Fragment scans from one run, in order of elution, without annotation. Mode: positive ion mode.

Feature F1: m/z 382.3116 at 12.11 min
91.0546   0.43, 93.0753   0.35, 95.0872   0.53, 107.0885   0.53, 121.1116   0.50, 135.1192   0.41, 147.1192   0.39, 148.0891   0.29, 150.1377   0.43, 161.1380   0.55
202.0801   0.31, 212.2445   0.44, 214.2612   0.61, 215.1852   0.35, 289.2964   0.40, 338.3779   0.31, 363.2213   0.29, 382.3145   1.00

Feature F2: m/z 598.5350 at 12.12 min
119.0918   0.04, 149.1335   0.04, 162.0951   0.04, 185.1054   0.04, 220.1030   0.06, 303.2298   0.05, 303.2886   0.04, 356.2692   0.04, 369.1857   0.04, 377.2846   0.05
408.2382   0.04, 416.2859   0.04, 560.6957   0.04, 580.5223   0.31, 581.5267   0.13, 596.4186   0.04, 596.5102   0.08, 598.5356   1.00

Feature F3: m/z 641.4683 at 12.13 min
120.0836   0.11, 144.0857   0.28, 162.0957   0.31, 166.0918   0.08, 170.1226   0.25, 204.1066   0.37, 216.1285   0.18, 233.1788   0.09, 279.1745   0.14, 303.1811   0.13
317.1947   0.13, 321.1910   0.17, 343.1713   0.10, 363.2029   1.00, 364.2034   0.10, 482.3755   0.14, 638.5277   0.33, 639.5374   0.33

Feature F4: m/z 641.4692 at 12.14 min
109.1041   0.12, 120.0841   0.16, 121.0870   0.16, 144.0874   0.18, 162.0959   0.40, 170.1207   0.15, 204.1057   0.35, 216.1299   0.32, 275.1814   0.19, 279.1768   0.15
317.1976   0.26, 321.1889   0.21, 363.2029   1.00, 364.2021   0.24, 467.3740   0.13, 482.3755   0.28, 638.5375   0.53, 639.5365   0.45

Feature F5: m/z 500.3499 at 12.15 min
118.0699   0.22, 144.0816   0.08, 147.0506   0.07, 150.0954   0.07, 162.0599   0.23, 165.0582   0.14, 169.9715   0.08, 180.0710   0.71, 180.1225   0.07, 208.1521   0.07
222.0810   1.00, 294.1570   0.08, 314.2986   0.10, 376.2811   0.07, 399.3189   0.09, 403.2942   0.09, 440.3253   0.11, 500.3451   0.09

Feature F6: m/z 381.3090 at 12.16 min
95.0898   0.12, 101.0244   0.12, 107.0877   0.16, 119.0939   0.11, 121.1051   0.17, 122.1107   0.12, 133.1057   0.12, 137.1370   0.24, 147.1202   0.13, 149.1400   0.14
173.1401   0.12, 214.2600   0.20, 219.2171   0.20, 245.2336   0.13, 263.2466   0.15, 319.2694   0.18, 320.2733   0.25, 381.3070   1.00

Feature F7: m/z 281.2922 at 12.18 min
91.0678   0.07, 95.0881   0.11, 99.0983   0.08, 107.0892   0.07, 130.9776   0.07, 134.1009   1.00, 135.1059   0.12, 149.0285   0.23, 149.0728   0.07, 151.0305   0.07
151.9210   0.07, 168.0394   0.12, 169.0981   0.08, 182.1184   0.07, 185.1379   0.11, 195.0376   0.07, 211.1416   0.13, 241.2579   0.07

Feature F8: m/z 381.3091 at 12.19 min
95.0511   0.06, 95.0870   0.10, 100.0806   0.06, 101.0269   0.08, 102.0276   0.06, 107.0888   0.07, 109.1038   0.17, 121.1044   0.07, 131.0867   0.07, 133.1043   0.07
135.1213   0.13, 149.1371   0.06, 185.1362   0.07, 219.2195   0.08, 227.1863   0.07, 263.2416   0.12, 319.2703   0.19, 381.3093   1.00

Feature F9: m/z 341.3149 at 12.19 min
80.0490   0.08, 95.0880   1.00, 95.9477   0.07, 96.9726   0.07, 97.1040   0.18, 109.1045   0.68, 111.0813   0.07, 111.1203   0.12, 123.1207   0.56, 125.0984   0.07
136.0834   0.08, 137.0521   0.07, 137.1365   0.16, 151.1551   0.16, 173.1354   0.07, 202.0940   0.07, 227.7560   0.08, 281.2891   0.15

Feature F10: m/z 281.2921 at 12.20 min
95.0871   0.10, 101.8859   0.07, 106.0689   0.15, 109.1207   0.06, 117.0699   0.07, 119.0721   0.06, 121.1067   0.06, 132.0786   0.07, 134.1009   1.00, 135.1042   0.26
140.0116   0.05, 149.0275   0.14, 150.0336   0.12, 179.1395   0.06, 210.0491   0.06, 210.1333   0.15, 211.1398   0.23, 224.1525   0.06

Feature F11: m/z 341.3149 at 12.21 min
70.0478   0.13, 93.0754   0.12, 95.0878   1.00, 96.0918   0.22, 97.1049   0.23, 107.0870   0.16, 109.1042   0.77, 110.1085   0.21, 117.0763   0.16, 119.0916   0.12
121.1048   0.13, 123.1210   0.36, 137.0823   0.20, 137.1306   0.11, 151.1518   0.13, 167.1462   0.14, 199.0116   0.12, 281.2921   0.20

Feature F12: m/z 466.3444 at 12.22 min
107.0522   0.11, 119.0536   0.14, 121.0690   0.10, 123.0478   0.23, 124.0509   0.08, 138.0588   0.08, 147.0491   0.20, 165.0575   0.33, 165.0950   0.06, 198.0969   0.17
200.1130   0.11, 232.1017   0.10, 244.1028   0.61, 245.1070   0.11, 302.2918   0.28, 420.3370   0.21, 421.3435   0.10, 466.3439   1.00

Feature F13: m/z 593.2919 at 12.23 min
135.1228   0.04, 151.0776   0.03, 170.1235   0.04, 304.3065   0.04, 315.1963   0.04, 343.1754   0.08, 449.3854   0.04, 460.2401   0.04, 461.2430   0.05, 473.2468   0.04
519.2472   0.04, 533.2680   0.20, 534.2697   0.07, 564.2661   0.04, 572.5157   0.04, 591.2704   0.14, 591.5297   0.04, 593.2919   1.00

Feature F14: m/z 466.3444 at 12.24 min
107.0528   0.10, 119.0530   0.09, 123.0473   0.27, 147.0482   0.18, 148.0525   0.07, 165.0600   0.22, 165.0964   0.08, 198.0961   0.10, 200.1131   0.06, 232.1050   0.08
244.1032   0.36, 245.1075   0.12, 302.2925   0.22, 303.2974   0.10, 314.2912   0.09, 420.3367   0.14, 421.3412   0.08, 466.3448   1.00

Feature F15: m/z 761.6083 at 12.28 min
125.0238   0.02, 381.3078   0.11, 382.3106   0.03, 403.2924   1.00, 404.2960   0.26, 405.2998   0.04, 407.3224   0.04

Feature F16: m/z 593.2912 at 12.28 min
161.1409   0.06, 202.1143   0.05, 315.1957   0.05, 316.1969   0.05, 343.1743   0.06, 344.1824   0.06, 430.4460   0.07, 447.2240   0.06, 449.3888   0.12, 492.2597   0.05
505.2350   0.06, 533.2703   0.27, 534.2711   0.08, 535.2698   0.06, 573.5242   0.06, 591.2762   0.10, 591.3350   0.06, 593.2917   1.00

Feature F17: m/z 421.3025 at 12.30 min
109.0828   0.10, 122.0661   0.11, 143.0948   0.09, 153.1043   0.09, 161.1438   0.09, 177.0986   0.14, 201.1636   0.10, 221.0671   0.12, 242.9979   0.10, 312.8216   0.11
331.2174   0.11, 361.2763   0.10, 365.3325   0.09, 373.2996   0.09, 382.3042   0.16, 402.3056   0.09, 419.3319   0.11, 421.3023   1.00

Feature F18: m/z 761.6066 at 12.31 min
125.0232   0.02, 365.3100   0.01, 379.2899   0.02, 381.3066   0.13, 382.3106   0.02, 403.2917   1.00, 404.2944   0.22, 405.2983   0.04, 407.3218   0.08, 421.3018   0.04

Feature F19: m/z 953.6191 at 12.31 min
276.1299   0.15, 343.1731   0.67, 381.1898   0.20, 454.3427   0.26, 455.3461   0.18, 466.2453   0.13, 467.2517   0.20, 478.3436   0.25, 480.3586   1.00, 481.3594   0.40
496.3531   0.40, 497.3558   0.21, 538.3651   0.21, 579.4271   0.24, 591.3311   0.86, 592.3337   0.28, 603.4303   0.24, 663.4531   0.27

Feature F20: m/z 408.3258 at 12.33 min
92.9818   0.33, 107.0742   0.37, 111.1164   0.34, 147.1200   0.47, 157.1038   0.46, 185.0232   0.33, 195.1875   0.38, 245.1904   0.34, 255.7124   0.33, 304.2654   0.46
348.3288   0.35, 360.2976   0.39, 367.3260   0.47, 375.7359   0.48, 400.8318   0.34, 405.3054   0.33, 406.2972   0.44, 408.3255   1.00

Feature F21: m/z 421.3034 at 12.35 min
95.0887   0.03, 108.0482   0.04, 125.0224   0.03, 135.1186   0.04, 136.1317   0.04, 137.0982   0.03, 142.1313   0.03, 149.0964   0.04, 169.0993   0.04, 219.1417   0.03
228.0373   0.04, 244.1367   0.03, 261.2702   0.04, 305.3044   0.05, 315.7821   0.04, 331.2298   0.05, 361.2774   0.11, 421.3031   1.00

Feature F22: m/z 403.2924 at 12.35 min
95.0859   0.16, 97.1015   0.15, 99.1018   0.10, 124.0751   0.15, 137.0623   0.91, 138.0714   0.14, 152.0743   0.14, 163.0831   0.15, 166.0860   0.13, 177.0959   0.62
177.1755   0.10, 178.0999   0.11, 191.1108   0.15, 200.1482   0.15, 205.0314   0.10, 209.1936   0.10, 401.3106   0.29, 403.2890   1.00

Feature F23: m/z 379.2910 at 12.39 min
105.0741   0.04, 109.1057   0.05, 113.0652   0.06, 125.0234   0.07, 135.1165   0.06, 167.0890   0.04, 179.0259   0.04, 207.1229   0.04, 209.1504   0.04, 214.2608   0.07
269.1326   0.05, 273.1816   0.05, 274.9948   0.05, 287.1781   0.04, 297.2878   0.04, 337.2144   0.04, 360.3423   0.04, 379.2908   1.00

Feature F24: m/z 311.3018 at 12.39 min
95.0898   0.20, 97.0697   0.18, 97.1045   0.23, 107.0887   0.16, 109.1035   0.29, 112.0866   0.20, 121.1070   0.20, 135.1193   0.44, 139.1161   0.13, 149.1350   1.00
150.1423   0.14, 163.1526   0.17, 167.1456   0.18, 195.1821   0.14, 228.7611   0.12, 247.2477   0.23, 248.2547   0.16, 265.2553   0.16

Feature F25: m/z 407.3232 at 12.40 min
100.0776   0.06, 107.0875   0.07, 109.1077   0.07, 137.1026   0.06, 151.1444   0.07, 161.0944   0.07, 164.1165   0.06, 168.1208   0.08, 169.0034   0.06, 177.1355   0.06
185.1286   0.07, 193.0235   0.06, 205.2104   0.06, 231.0401   0.07, 283.2726   0.09, 395.3072   0.06, 405.2964   0.07, 407.3210   1.00

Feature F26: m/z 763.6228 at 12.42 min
109.1039   0.01, 125.0239   0.01, 357.2882   0.01, 379.2904   1.00, 380.2931   0.24, 381.2967   0.05, 403.2935   0.01, 407.3226   0.50, 408.3263   0.13, 409.3251   0.03
421.3039   0.01

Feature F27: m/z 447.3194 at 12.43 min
108.0836   0.14, 109.1035   0.08, 135.1167   0.05, 149.0987   0.05, 165.0957   0.18, 166.1008   0.06, 174.1160   0.09, 191.1087   0.06, 203.1139   0.05, 205.1258   0.07
217.1257   0.05, 231.1421   0.06, 328.3077   0.23, 329.3150   0.05, 387.2926   0.11, 388.3212   0.06, 445.3542   0.05, 447.3183   1.00

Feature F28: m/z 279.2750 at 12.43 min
91.0550   0.11, 95.0867   0.09, 109.1028   0.11, 120.9837   0.10, 134.0998   0.12, 149.0270   1.00, 150.0276   0.09, 155.0824   0.10, 163.1606   0.09, 169.0191   0.10
173.0510   0.09, 183.1759   0.09, 189.1642   0.09, 200.0947   0.09, 211.1445   0.10, 232.1347   0.09, 256.0719   0.09, 271.2140   0.09

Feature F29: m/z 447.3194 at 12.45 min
93.0699   0.03, 121.1022   0.04, 137.0993   0.03, 145.1047   0.03, 149.0994   0.03, 163.1159   0.03, 165.0941   0.18, 166.0997   0.04, 177.0958   0.05, 191.1108   0.04
203.1118   0.04, 205.1270   0.04, 257.1925   0.03, 327.2727   0.04, 387.2950   0.12, 388.2979   0.03, 445.2988   0.03, 447.3192   1.00

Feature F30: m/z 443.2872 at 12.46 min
95.0891   0.16, 108.0829   0.12, 109.1024   0.19, 121.1039   0.12, 123.1198   0.13, 135.1194   0.18, 145.1047   0.14, 161.1373   0.13, 165.0947   1.00, 177.0933   0.26
185.1367   0.13, 189.0934   0.15, 191.1147   0.19, 205.1282   0.18, 231.1418   0.24, 383.2635   0.16, 387.2924   0.14, 443.2864   0.38

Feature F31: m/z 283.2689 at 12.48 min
91.0560   0.54, 93.0711   0.52, 97.0670   0.52, 107.0873   0.87, 109.1026   0.48, 121.1040   0.97, 125.0996   0.35, 135.1192   0.74, 136.1222   0.42, 137.1337   0.29
139.1141   0.52, 149.1343   1.00, 150.1363   0.29, 153.1312   0.35, 163.1521   0.73, 177.1653   0.27, 191.1829   0.46, 265.2592   0.29

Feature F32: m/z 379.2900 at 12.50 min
131.0023   0.56, 133.1038   0.33, 140.9882   0.31, 143.0026   0.29, 151.0063   0.28, 152.9999   0.32, 153.0271   0.30, 156.9828   0.26, 161.0990   0.29, 165.0259   0.25
167.0367   0.30, 170.9989   1.00, 174.9960   0.44, 176.9909   0.26, 185.0136   0.73, 189.0097   0.60, 199.0299   0.53, 379.2882   0.91

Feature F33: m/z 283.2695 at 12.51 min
91.0573   0.23, 93.0714   0.21, 95.0873   0.41, 97.0670   0.35, 97.1034   0.29, 107.0879   0.86, 109.1041   0.25, 111.0827   0.23, 121.1036   1.00, 135.1193   0.70
136.1226   0.21, 139.1139   0.24, 149.1353   0.68, 153.1312   0.21, 163.1504   0.39, 181.1631   0.21, 191.1828   0.38, 205.1989   0.19

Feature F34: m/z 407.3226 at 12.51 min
109.1053   0.13, 129.0703   0.11, 132.0844   0.10, 135.1193   0.31, 161.1362   0.13, 167.1552   0.10, 168.1306   0.09, 173.1340   0.14, 175.1521   0.12, 177.1668   0.09
214.7928   0.10, 230.0518   0.09, 290.2892   0.11, 339.2213   0.12, 360.3286   0.14, 361.3326   0.16, 405.3053   1.00, 407.3181   0.84

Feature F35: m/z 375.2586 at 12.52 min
108.0841   0.17, 121.1079   0.13, 133.1098   0.15, 146.0989   0.13, 148.1216   0.15, 150.0998   0.14, 159.1178   0.18, 167.0961   0.13, 175.1275   0.13, 183.0111   0.19
200.1530   0.13, 215.1804   0.20, 302.2864   0.13, 335.1730   0.17, 354.2055   0.24, 355.1983   0.36, 364.2721   0.14, 375.2568   1.00

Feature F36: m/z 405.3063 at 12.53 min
93.0740   0.08, 95.0875   0.07, 107.0907   0.08, 109.1027   0.06, 121.0993   0.09, 123.1156   0.08, 133.1069   0.06, 135.1202   0.09, 152.0682   0.06, 161.1402   0.06
163.1508   0.07, 179.0185   0.07, 298.2601   0.06, 358.2689   0.06, 360.3354   0.15, 361.3332   0.10, 403.2930   0.07, 405.3066   1.00

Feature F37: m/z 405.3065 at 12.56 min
95.0999   0.02, 107.0883   0.03, 119.0885   0.02, 125.0256   0.02, 133.1075   0.02, 135.1185   0.04, 137.0650   0.02, 141.0804   0.02, 147.1194   0.02, 151.1146   0.02
166.0904   0.02, 226.2537   0.02, 323.2948   0.04, 324.3020   0.02, 360.3305   0.12, 361.3374   0.02, 403.2879   0.03, 405.3049   1.00

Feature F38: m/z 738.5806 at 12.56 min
236.2417   0.02, 245.1217   0.02, 375.2553   0.02, 377.3092   0.02, 381.3029   0.04, 405.3058   0.04, 406.3082   0.02, 660.5467   0.04, 661.5581   0.02, 676.5490   0.02
677.5503   0.02, 678.5565   0.11, 679.5630   0.05, 720.5704   0.03, 722.5764   0.02, 735.5791   0.03, 736.5637   0.12, 738.5795   1.00

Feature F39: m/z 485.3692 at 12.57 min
97.1011   0.12, 120.0829   0.12, 133.1030   0.10, 134.1012   0.18, 144.0822   0.22, 152.0838   0.10, 162.0946   0.47, 199.1138   0.11, 208.1001   0.63, 209.1034   0.21
210.1018   0.11, 212.0805   0.11, 212.2441   0.11, 227.1089   0.25, 228.1142   0.11, 427.3126   0.12, 483.3550   1.00, 485.3674   0.98

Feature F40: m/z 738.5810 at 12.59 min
102.0698   0.02, 215.1515   0.02, 236.2458   0.02, 339.1852   0.02, 381.3046   0.03, 405.3040   0.09, 406.3102   0.04, 660.5460   0.03, 661.5499   0.02, 676.5439   0.02
678.5551   0.10, 679.5628   0.05, 680.5583   0.02, 720.5732   0.04, 722.5833   0.03, 735.5707   0.02, 736.5673   0.17, 738.5818   1.00

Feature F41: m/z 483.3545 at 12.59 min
120.0842   0.08, 136.8302   0.06, 144.0843   0.07, 149.0619   0.06, 162.0946   0.16, 165.0827   0.06, 174.1126   0.06, 208.1012   0.22, 209.1057   0.06, 210.2234   0.05
227.1090   0.40, 228.1123   0.10, 382.3213   0.05, 401.2943   0.06, 474.6725   0.05, 481.2457   0.05, 481.3767   0.23, 483.3524   1.00

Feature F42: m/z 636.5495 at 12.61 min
153.0637   0.02, 170.0646   0.02, 170.1214   0.04, 194.1236   0.04, 221.1350   0.02, 336.1965   0.02, 401.3260   0.02, 402.3436   0.02, 405.3035   0.02, 421.3001   0.02
445.3372   0.02, 469.3357   0.02, 576.5279   0.04, 600.5222   0.02, 618.5417   0.05, 633.4948   0.02, 634.5320   0.05, 636.5505   1.00

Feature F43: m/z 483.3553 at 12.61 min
97.1053   0.10, 141.0666   0.09, 151.1615   0.10, 162.0948   0.52, 172.0534   0.12, 203.1172   0.10, 208.1015   0.44, 227.1076   0.48, 277.2634   0.10, 280.2723   0.10
343.2270   0.13, 369.7987   0.10, 372.2568   0.10, 382.0464   0.10, 424.3324   0.10, 439.2812   0.11, 481.3744   0.37, 483.3550   1.00

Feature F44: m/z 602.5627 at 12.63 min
107.0896   0.18, 136.1152   0.21, 138.0959   0.29, 145.1063   0.19, 150.1295   0.25, 165.0954   0.19, 222.1547   0.67, 257.1334   0.36, 303.1428   0.25, 313.2013   0.17
339.2253   0.20, 356.3433   0.69, 357.2343   0.18, 455.4014   0.31, 457.4124   0.23, 469.4292   0.45, 599.5313   0.18, 602.5643   1.00

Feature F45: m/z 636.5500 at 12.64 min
133.1026   0.03, 149.1384   0.02, 173.1374   0.03, 194.1197   0.02, 220.1404   0.02, 236.2403   0.03, 244.1609   0.03, 288.2045   0.02, 301.1588   0.02, 357.2496   0.03
400.3296   0.02, 443.4230   0.02, 578.5399   0.02, 616.5258   0.02, 618.5412   0.06, 620.5358   0.02, 634.5370   0.05, 636.5502   1.00

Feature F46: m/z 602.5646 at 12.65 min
95.0829   0.22, 119.0891   0.22, 131.0749   0.19, 133.1070   0.22, 163.1143   0.21, 222.1552   0.20, 279.3003   0.16, 356.3450   0.23, 358.3456   0.17, 370.3577   0.19
372.3322   0.21, 420.2560   0.17, 440.4102   0.16, 455.4109   0.17, 456.4150   0.19, 469.4236   0.17, 600.4969   0.19, 602.5652   1.00

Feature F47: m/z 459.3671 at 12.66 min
94.0675   0.03, 119.0864   0.03, 123.1201   0.03, 134.1017   0.03, 137.1009   0.04, 165.0950   1.00, 166.0994   0.08, 191.1242   0.05, 205.1277   0.05, 217.1280   0.03
237.1299   0.05, 314.2909   0.33, 315.2955   0.06, 401.2746   0.07, 402.2786   0.04, 413.3613   0.14, 414.3664   0.03, 459.3673   0.20

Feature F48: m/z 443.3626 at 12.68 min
165.0940   1.00, 175.1134   0.22, 177.0950   0.24, 180.1072   0.20, 189.1328   0.14, 191.1054   0.16, 205.1280   0.27, 205.2167   0.14, 222.1196   0.16, 263.1566   0.21
287.2021   0.14, 358.3119   0.15, 398.3520   0.19, 401.2664   0.22, 428.3604   0.31, 441.3292   0.48, 441.3587   0.27, 443.3665   0.24

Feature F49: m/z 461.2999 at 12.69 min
94.0679   0.04, 134.1014   0.04, 137.0987   0.05, 137.1357   0.03, 165.0956   1.00, 166.0987   0.10, 179.1179   0.04, 216.1764   0.03, 237.1310   0.04, 314.2919   0.26
315.2961   0.07, 356.3397   0.07, 357.3472   0.04, 401.2758   0.10, 413.3601   0.11, 414.3639   0.06, 459.3667   0.10, 461.3002   0.21

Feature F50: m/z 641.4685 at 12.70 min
120.0832   0.17, 132.1038   0.08, 144.0855   0.23, 162.0955   0.32, 170.1224   0.19, 171.1235   0.07, 204.1073   0.45, 205.1094   0.07, 216.1281   0.24, 275.1826   0.08
279.1786   0.15, 317.1931   0.08, 321.1895   0.14, 322.1921   0.09, 363.2006   1.00, 364.2040   0.26, 482.3778   0.12, 639.5605   0.11

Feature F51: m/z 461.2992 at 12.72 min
94.0700   0.04, 109.1040   0.05, 135.1210   0.05, 137.0983   0.06, 153.0963   0.04, 165.0946   1.00, 166.0988   0.18, 191.1201   0.04, 237.1293   0.06, 314.2935   0.16
315.2954   0.08, 356.3405   0.06, 357.3435   0.04, 401.2765   0.14, 413.3647   0.09, 414.3674   0.04, 459.3677   0.08, 461.2972   0.23

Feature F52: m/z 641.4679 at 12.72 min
120.0838   0.27, 144.0840   0.29, 162.0944   0.54, 163.0993   0.13, 170.1220   0.20, 204.1079   0.67, 216.1302   0.25, 275.1808   0.08, 279.1786   0.18, 303.1789   0.16
317.1943   0.12, 320.3046   0.16, 321.1860   0.16, 363.2003   1.00, 364.2019   0.30, 482.3732   0.15, 484.3731   0.07, 638.5631   0.09

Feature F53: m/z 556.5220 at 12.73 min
95.0847   0.06, 109.1044   0.06, 121.1020   0.05, 123.1208   0.04, 135.1205   0.05, 137.1356   0.09, 236.2414   0.05, 247.1777   0.05, 276.2791   0.04, 278.2550   0.26
279.2574   0.05, 370.3428   0.05, 452.3150   0.05, 455.4163   0.04, 485.3705   0.04, 489.3066   0.04, 524.3699   0.05, 556.5225   1.00

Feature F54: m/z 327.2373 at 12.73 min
91.0675   0.14, 98.0697   0.13, 133.0991   0.12, 147.1202   0.12, 150.0934   0.11, 155.0900   0.11, 174.1305   0.11, 182.0346   0.12, 182.1660   0.11, 186.2261   0.11
208.8892   0.11, 217.8931   0.11, 227.1424   0.11, 289.1694   0.14, 292.1890   0.13, 301.2521   0.12, 325.2141   0.18, 327.2372   1.00

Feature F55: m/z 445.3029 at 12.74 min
121.1046   0.04, 136.0781   0.04, 137.0979   0.05, 154.1257   0.04, 164.1165   0.04, 165.0934   0.18, 180.1055   0.10, 205.1296   0.05, 222.1140   0.05, 288.2784   0.06
302.2891   0.05, 303.2724   0.07, 385.2765   0.19, 386.2808   0.08, 386.3134   0.07, 402.3440   0.09, 404.3563   0.05, 445.3026   1.00

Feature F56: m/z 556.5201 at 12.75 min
95.0895   0.04, 109.1039   0.04, 121.1052   0.07, 131.0867   0.04, 135.1185   0.09, 162.1312   0.04, 167.1392   0.04, 173.1361   0.04, 236.2422   0.05, 248.2383   0.04
276.2729   0.05, 278.2546   0.24, 279.2584   0.07, 280.2683   0.04, 303.2747   0.05, 320.2994   0.06, 356.3372   0.05, 556.5217   1.00

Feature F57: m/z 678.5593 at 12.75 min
210.2209   0.02, 293.2137   0.03, 303.2754   0.02, 345.2332   0.01, 404.3416   0.01, 407.3189   0.03, 414.3451   0.02, 430.3583   0.02, 618.5414   0.03, 619.5521   0.03
660.5479   0.02, 661.5555   0.02, 662.5682   0.02, 675.4379   0.02, 675.5114   0.03, 675.5598   0.02, 676.5309   0.04, 678.5609   1.00

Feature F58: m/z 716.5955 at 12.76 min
135.1205   0.10, 236.2411   0.23, 278.2548   0.85, 279.2571   0.23, 420.3184   0.09, 438.3326   0.51, 439.3347   0.18, 556.5211   1.00, 557.5231   0.54, 558.5312   0.14
594.5311   0.11, 598.5303   0.21, 635.5382   0.10, 654.5554   0.29, 696.5633   0.11, 713.5789   0.30, 714.5813   0.94, 716.5947   0.51

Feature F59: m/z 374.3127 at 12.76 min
94.0677   0.10, 122.0617   0.11, 134.0626   0.11, 134.0988   0.04, 140.0733   0.08, 146.1007   0.04, 152.0742   1.00, 153.0801   0.07, 166.0878   0.04, 188.1150   0.03
194.1203   0.05, 262.1850   0.04, 264.1979   0.06, 290.2118   0.05, 314.2919   0.16, 315.2928   0.05, 356.3015   0.04, 374.3146   0.67

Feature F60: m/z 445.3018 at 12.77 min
133.1040   0.08, 135.1150   0.05, 137.1000   0.06, 149.0959   0.06, 163.1516   0.04, 165.0942   0.15, 167.0423   0.04, 196.1074   0.05, 205.1284   0.04, 224.1330   0.04
231.1398   0.06, 288.2766   0.05, 303.2719   0.09, 385.2774   0.16, 385.3356   0.06, 386.3524   0.04, 442.3588   0.05, 445.3024   1.00

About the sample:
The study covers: Homo sapiens, Rattus norvegicus
Instrument: maXis
Preparation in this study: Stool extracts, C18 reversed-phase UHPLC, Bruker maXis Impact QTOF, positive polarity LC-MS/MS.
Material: stool
Method: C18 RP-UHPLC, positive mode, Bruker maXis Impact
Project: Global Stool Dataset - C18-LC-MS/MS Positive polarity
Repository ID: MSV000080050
